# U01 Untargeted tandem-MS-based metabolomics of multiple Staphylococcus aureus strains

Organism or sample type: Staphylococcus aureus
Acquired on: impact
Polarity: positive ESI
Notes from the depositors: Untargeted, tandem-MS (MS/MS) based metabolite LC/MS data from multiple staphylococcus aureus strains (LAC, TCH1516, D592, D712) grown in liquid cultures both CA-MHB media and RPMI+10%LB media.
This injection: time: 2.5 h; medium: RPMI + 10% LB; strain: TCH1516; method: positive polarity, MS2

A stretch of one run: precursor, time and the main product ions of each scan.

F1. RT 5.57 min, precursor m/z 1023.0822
++++ (> 70 %): 360.194. ++ (10–30 %): 653.372 361.190 263.139. + (≤ 10 %): 905.421 693.404 636.367 455.258 453.249 360.144 344.182 340.161 326.206 198.080.

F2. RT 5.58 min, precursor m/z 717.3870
++++ (> 70 %): 409.206 245.114. +++ (30–70 %): 583.320 508.278 381.213 342.183 310.137 169.133. ++ (10–30 %): 584.328 555.327 473.298 472.294 455.268 373.174.

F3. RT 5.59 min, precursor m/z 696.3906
++++ (> 70 %): 245.112. +++ (30–70 %): 200.141. ++ (10–30 %): 638.345 583.320 472.285 455.265 342.182 120.080. + (≤ 10 %): 620.342 537.294 427.275 230.114 217.135 195.111.

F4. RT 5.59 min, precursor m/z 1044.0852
++++ (> 70 %): 245.113. +++ (30–70 %): 827.428 583.322. ++ (10–30 %): 828.433 584.325 455.262 246.115. + (≤ 10 %): 1032.602 865.470 638.346 472.293 355.161 343.183 342.181.

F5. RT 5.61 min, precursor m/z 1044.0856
++++ (> 70 %): 245.112. +++ (30–70 %): 827.429 583.325. ++ (10–30 %): 828.429 584.326 246.120. + (≤ 10 %): 1032.599 829.443 638.356 472.290 455.263 373.174 355.162 342.182.

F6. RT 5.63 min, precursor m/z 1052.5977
++++ (> 70 %): 245.113. +++ (30–70 %): 827.432. ++ (10–30 %): 941.482 941.004 828.433 584.328 583.325 246.124 200.140. + (≤ 10 %): 942.018 639.345 455.269 342.180 148.058.

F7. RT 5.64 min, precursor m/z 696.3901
++++ (> 70 %): 245.113. +++ (30–70 %): 583.324 200.141. ++ (10–30 %): 638.342 622.029 584.332 472.298 455.267 427.266 409.243 342.179 141.102. + (≤ 10 %): 246.119 228.131.

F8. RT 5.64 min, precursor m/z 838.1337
++++ (> 70 %): 245.113. +++ (30–70 %): 583.324. ++ (10–30 %): 828.426 827.435 821.417 653.361 638.351 584.329 486.273 455.264 453.245 340.166 296.196 246.119.

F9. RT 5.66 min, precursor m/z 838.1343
++++ (> 70 %): 245.112. +++ (30–70 %): 583.326. ++ (10–30 %): 827.430 821.415 653.357 638.355 455.264 453.242 342.180 340.161 246.116. + (≤ 10 %): 654.365 584.323 226.118.

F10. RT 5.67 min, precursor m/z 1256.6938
++++ (> 70 %): 827.429 245.114. +++ (30–70 %): 828.436 653.362 583.326. ++ (10–30 %): 1033.607 829.426 654.361 635.354 584.325 455.270 453.241 373.171. + (≤ 10 %): 340.160.

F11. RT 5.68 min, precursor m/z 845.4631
++++ (> 70 %): 245.114. +++ (30–70 %): 843.400. ++ (10–30 %): 827.425 653.349 583.326 455.266 453.241 342.183 340.161 173.128. + (≤ 10 %): 828.421 584.330 454.252 246.114.

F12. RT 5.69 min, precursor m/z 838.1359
++++ (> 70 %): 245.114. +++ (30–70 %): 583.325. ++ (10–30 %): 827.435 653.362 638.349 584.328 455.264 453.245 342.179 340.163 246.117 226.118. + (≤ 10 %): 821.424 197.128.

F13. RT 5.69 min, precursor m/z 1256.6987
++++ (> 70 %): 827.431 245.114. +++ (30–70 %): 828.435 653.361 583.325. ++ (10–30 %): 829.435 654.360 584.326 455.266 453.245 246.120. + (≤ 10 %): 926.499 355.160 342.182.

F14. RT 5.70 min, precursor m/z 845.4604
++++ (> 70 %): 245.111. +++ (30–70 %): 843.404 453.240. ++ (10–30 %): 827.426 653.364 638.347 583.330 454.238 426.252 340.165 246.122 226.116. + (≤ 10 %): 737.425 197.129.

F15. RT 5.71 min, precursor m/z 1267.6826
++++ (> 70 %): 827.436 245.112. +++ (30–70 %): 653.369 583.323. ++ (10–30 %): 1267.702 1032.599 828.432 675.354 654.363 522.255 453.247 340.167 246.118 226.118.

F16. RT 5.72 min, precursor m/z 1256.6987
++++ (> 70 %): 827.430. +++ (30–70 %): 828.435 583.323 245.113. ++ (10–30 %): 1032.599 926.479 654.369 653.361 635.353 584.328 455.259 373.176 356.142 342.182.

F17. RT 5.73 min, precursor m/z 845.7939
++++ (> 70 %): 245.112. +++ (30–70 %): 843.397 583.321. ++ (10–30 %): 653.360 636.356 584.322 555.323 519.299 340.161 228.125 225.098 198.123. + (≤ 10 %): 472.291 453.247.

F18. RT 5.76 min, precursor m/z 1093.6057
++++ (> 70 %): 344.181. +++ (30–70 %): 927.501 926.498. ++ (10–30 %): 1032.608 865.490 583.323 555.326 472.241 455.266 345.187 227.104 199.106. + (≤ 10 %): 683.410 229.124.

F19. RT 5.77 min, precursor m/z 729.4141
++++ (> 70 %): 583.324 344.182 200.139. +++ (30–70 %): 584.331 455.267 342.179 228.132 227.105 199.107. ++ (10–30 %): 638.352 427.268 345.186 245.129 183.113.

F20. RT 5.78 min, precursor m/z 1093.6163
++++ (> 70 %): 344.181. +++ (30–70 %): 926.499. ++ (10–30 %): 927.496 583.321 345.186 227.104. + (≤ 10 %): 1032.615 928.501 865.474 638.347 584.327 472.241 455.266 229.118.

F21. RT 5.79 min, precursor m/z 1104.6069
++++ (> 70 %): 344.181. +++ (30–70 %): 991.047 926.494. ++ (10–30 %): 1104.602 991.545 990.541 927.500 583.324 454.236 345.185 227.102 200.138. + (≤ 10 %): 866.473 865.474.

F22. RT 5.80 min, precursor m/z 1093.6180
++++ (> 70 %): 344.182. +++ (30–70 %): 926.496. ++ (10–30 %): 927.505 584.326 583.324 472.240 345.185 227.102. + (≤ 10 %): 1032.614 928.507 638.356 455.264 229.119 199.107.

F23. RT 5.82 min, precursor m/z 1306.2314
++++ (> 70 %): 926.498 344.183. +++ (30–70 %): 927.498 653.362 583.325. ++ (10–30 %): 1032.609 928.502 654.363 635.348 584.328 472.243 455.270 345.184 227.103.

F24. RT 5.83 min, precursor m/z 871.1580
++++ (> 70 %): 344.182. +++ (30–70 %): 653.364 583.326 227.104. ++ (10–30 %): 638.351 635.348 584.326 455.263 453.245 345.185 342.180 340.162 226.119 199.108.

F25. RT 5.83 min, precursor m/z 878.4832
++++ (> 70 %): 344.183. +++ (30–70 %): 653.365 583.322 453.243 227.103. ++ (10–30 %): 654.368 638.348 584.323 455.262 345.185 340.160 296.197 199.109 197.127.

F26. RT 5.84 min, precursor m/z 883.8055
++++ (> 70 %): 344.182 340.162. +++ (30–70 %): 817.439 817.099 653.363 453.244 226.118. ++ (10–30 %): 816.771 583.324 425.253 345.186 227.111 199.107 173.128.

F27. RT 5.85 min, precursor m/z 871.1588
++++ (> 70 %): 344.180. +++ (30–70 %): 583.323 227.101. ++ (10–30 %): 654.362 653.359 584.327 455.264 453.245 345.185 342.181 340.158 229.119 226.118 199.108.

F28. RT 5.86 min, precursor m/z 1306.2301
++++ (> 70 %): 926.495 344.182. +++ (30–70 %): 927.501 653.361. ++ (10–30 %): 928.492 638.348 584.323 583.323 472.239 454.236 453.248 345.186. + (≤ 10 %): 1025.565 636.341.

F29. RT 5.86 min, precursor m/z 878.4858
++++ (> 70 %): 344.181. +++ (30–70 %): 583.325 453.244 340.160. ++ (10–30 %): 654.360 653.358 638.350 584.324 455.265 345.189 342.182 229.117 226.117 199.108.

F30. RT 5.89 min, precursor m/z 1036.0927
++++ (> 70 %): 344.180. ++ (10–30 %): 927.496 926.515 584.331 583.332 472.296 472.235 455.267 345.186 342.179 247.133 229.157 227.103. + (≤ 10 %): 244.135.

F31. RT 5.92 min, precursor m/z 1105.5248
++++ (> 70 %): 1105.531. +++ (30–70 %): 344.181. ++ (10–30 %): 1085.560. + (≤ 10 %): 1084.575 1080.517 1032.603 991.028 961.009 934.468 926.491 583.326 542.250 245.110 227.107.

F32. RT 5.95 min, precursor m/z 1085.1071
++++ (> 70 %): 1083.547 344.181. +++ (30–70 %): 926.500 583.330. ++ (10–30 %): 1055.560 1033.596 1032.604 927.513 639.348 638.357 610.332 365.225 342.185 227.103.

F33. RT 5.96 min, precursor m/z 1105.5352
++++ (> 70 %): 1105.532. + (≤ 10 %): 1086.515 1085.547 1018.823 1003.918 991.060 965.689 848.459 826.369 596.717 344.185 245.112 227.107 199.108.

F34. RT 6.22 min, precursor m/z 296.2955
++++ (> 70 %): 283.031. +++ (30–70 %): 281.047 267.997 266.998 266.023 265.020 254.284 248.989 207.033. ++ (10–30 %): 282.052 255.283 229.002 225.044 107.049.

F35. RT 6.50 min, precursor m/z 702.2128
++++ (> 70 %): 355.070. +++ (30–70 %): 371.101 359.028 299.061 223.063. ++ (10–30 %): 429.088 360.032 357.070 356.072 341.018 285.010 281.051 266.998 225.045.

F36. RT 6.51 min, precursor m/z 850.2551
++++ (> 70 %): 355.070. ++ (10–30 %): 445.117 429.089 372.104 371.103 360.027 359.033 357.072 356.071 341.019 299.062 285.009 281.051 223.064.

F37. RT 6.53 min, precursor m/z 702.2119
++++ (> 70 %): 355.070. +++ (30–70 %): 371.100 359.030 356.070 299.062 223.065. ++ (10–30 %): 430.086 429.089 357.069 341.021 285.009 281.053 267.001 225.044.

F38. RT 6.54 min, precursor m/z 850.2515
++++ (> 70 %): 355.070. +++ (30–70 %): 429.087 371.101 359.027 299.061. ++ (10–30 %): 445.121 430.092 357.067 356.068 341.019 300.061 285.009 281.052 223.065.

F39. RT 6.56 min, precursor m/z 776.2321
++++ (> 70 %): 355.070. +++ (30–70 %): 356.069 299.062. ++ (10–30 %): 429.090 371.101 359.028 357.067 341.018 300.062 285.009 281.050 225.046 223.066. + (≤ 10 %): 266.999.

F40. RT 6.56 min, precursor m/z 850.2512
++++ (> 70 %): 355.068. +++ (30–70 %): 429.092 371.102. ++ (10–30 %): 431.087 372.102 359.031 357.067 356.073 341.015 299.062 285.007 281.050 266.999 223.064.

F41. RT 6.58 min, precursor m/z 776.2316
++++ (> 70 %): 355.069. +++ (30–70 %): 371.103 356.071 299.061 223.064. ++ (10–30 %): 429.087 360.029 359.030 357.069 341.020 285.011 281.051 267.000 225.044.

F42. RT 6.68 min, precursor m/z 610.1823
++++ (> 70 %): 355.072. +++ (30–70 %): 356.070. ++ (10–30 %): 400.988 357.071 299.064 285.013 281.055 266.995 239.094 221.084 167.055. + (≤ 10 %): 344.976 341.019 240.093.

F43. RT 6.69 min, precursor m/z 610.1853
++++ (> 70 %): 355.069. +++ (30–70 %): 356.070 267.004 239.093. ++ (10–30 %): 400.986 310.310 299.064 285.007 281.056 241.093 223.079 221.087 167.054 147.067.

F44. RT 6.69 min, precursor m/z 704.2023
++++ (> 70 %): 355.069 223.062. +++ (30–70 %): 359.027 356.067 299.062 285.010. ++ (10–30 %): 429.093 372.102 371.101 360.025 357.070 341.016 281.052 225.043.

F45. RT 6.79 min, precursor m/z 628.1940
++++ (> 70 %): 355.070. +++ (30–70 %): 356.068 299.063 223.064. ++ (10–30 %): 429.090 371.104 359.029 357.071 341.016 300.061 297.085 285.011 267.000 225.045.

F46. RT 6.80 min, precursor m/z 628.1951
++++ (> 70 %): 355.070. +++ (30–70 %): 356.070 299.062 285.010 223.065. ++ (10–30 %): 371.102 359.028 357.067 341.018 281.053 267.000 225.044. + (≤ 10 %): 300.062 224.064.

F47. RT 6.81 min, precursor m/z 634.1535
++++ (> 70 %): 634.146. +++ (30–70 %): 357.069. ++ (10–30 %): 361.024 359.059 358.073 356.072 299.063 288.007 287.008 281.053 226.058 225.046 224.067 223.063.

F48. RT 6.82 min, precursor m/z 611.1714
++++ (> 70 %): 355.069. +++ (30–70 %): 356.074 285.010. ++ (10–30 %): 418.995 372.102 359.027 299.063 286.014 281.054 268.999 225.042 223.064 167.054 149.044.

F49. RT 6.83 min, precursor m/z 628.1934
++++ (> 70 %): 355.070. +++ (30–70 %): 299.061 285.011 225.044 223.064. ++ (10–30 %): 371.100 359.028 357.068 356.069 341.015 281.048 266.998 224.063 167.055.

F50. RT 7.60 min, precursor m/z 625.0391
++++ (> 70 %): 622.029. +++ (30–70 %): 623.032. ++ (10–30 %): 540.005. + (≤ 10 %): 558.015 541.015 478.995 477.988 475.992 455.988 415.974 413.979 393.969 331.955 291.938.

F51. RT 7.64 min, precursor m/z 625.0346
++++ (> 70 %): 622.029. +++ (30–70 %): 623.031. ++ (10–30 %): 540.006. + (≤ 10 %): 558.015 541.010 478.986 477.990 475.993 455.987 415.975 413.979 393.972 331.954 289.941.

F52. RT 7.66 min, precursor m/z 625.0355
++++ (> 70 %): 622.029. +++ (30–70 %): 623.032. ++ (10–30 %): 540.008. + (≤ 10 %): 558.017 541.007 478.988 477.990 475.995 455.987 415.976 413.979 393.970 351.963 331.954.

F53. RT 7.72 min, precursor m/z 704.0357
++++ (> 70 %): 644.012. ++ (10–30 %): 645.014. + (≤ 10 %): 657.995 643.892 602.020 524.849 466.810 459.392 394.795 391.796 290.979 268.127 257.001 173.039.

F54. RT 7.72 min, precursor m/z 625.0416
++++ (> 70 %): 622.030. +++ (30–70 %): 623.033. ++ (10–30 %): 540.007. + (≤ 10 %): 558.017 541.012 478.991 477.990 475.995 457.983 455.989 415.973 413.980 393.972 331.954.

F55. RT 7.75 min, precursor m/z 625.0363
++++ (> 70 %): 622.030. +++ (30–70 %): 623.032. ++ (10–30 %): 540.008. + (≤ 10 %): 559.022 558.014 541.008 477.989 475.996 455.985 415.972 413.979 393.970 351.959 331.953.

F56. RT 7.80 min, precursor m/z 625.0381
++++ (> 70 %): 622.029. +++ (30–70 %): 623.033. ++ (10–30 %): 540.007. + (≤ 10 %): 558.019 541.008 478.997 477.991 475.994 455.985 415.975 413.976 393.970 351.960 331.953.

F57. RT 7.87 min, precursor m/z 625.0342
++++ (> 70 %): 622.028. +++ (30–70 %): 623.032. ++ (10–30 %): 540.006. + (≤ 10 %): 558.018 541.008 477.990 475.995 455.989 415.974 413.976 393.971 351.962 331.952 289.942.

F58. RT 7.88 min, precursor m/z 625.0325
++++ (> 70 %): 622.030. +++ (30–70 %): 623.033. ++ (10–30 %): 540.007. + (≤ 10 %): 558.019 541.012 477.992 475.994 455.989 415.973 413.979 393.974 351.963 331.954 289.945.

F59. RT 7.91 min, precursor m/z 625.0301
++++ (> 70 %): 622.030. ++ (10–30 %): 623.032 540.006. + (≤ 10 %): 558.018 541.010 477.989 475.995 455.988 415.972 413.978 393.970 351.962 331.955.

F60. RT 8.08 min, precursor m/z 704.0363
++++ (> 70 %): 644.010. ++ (10–30 %): 645.037. + (≤ 10 %): 602.012 551.889 528.870 374.879 350.876 332.962 323.844 277.030.
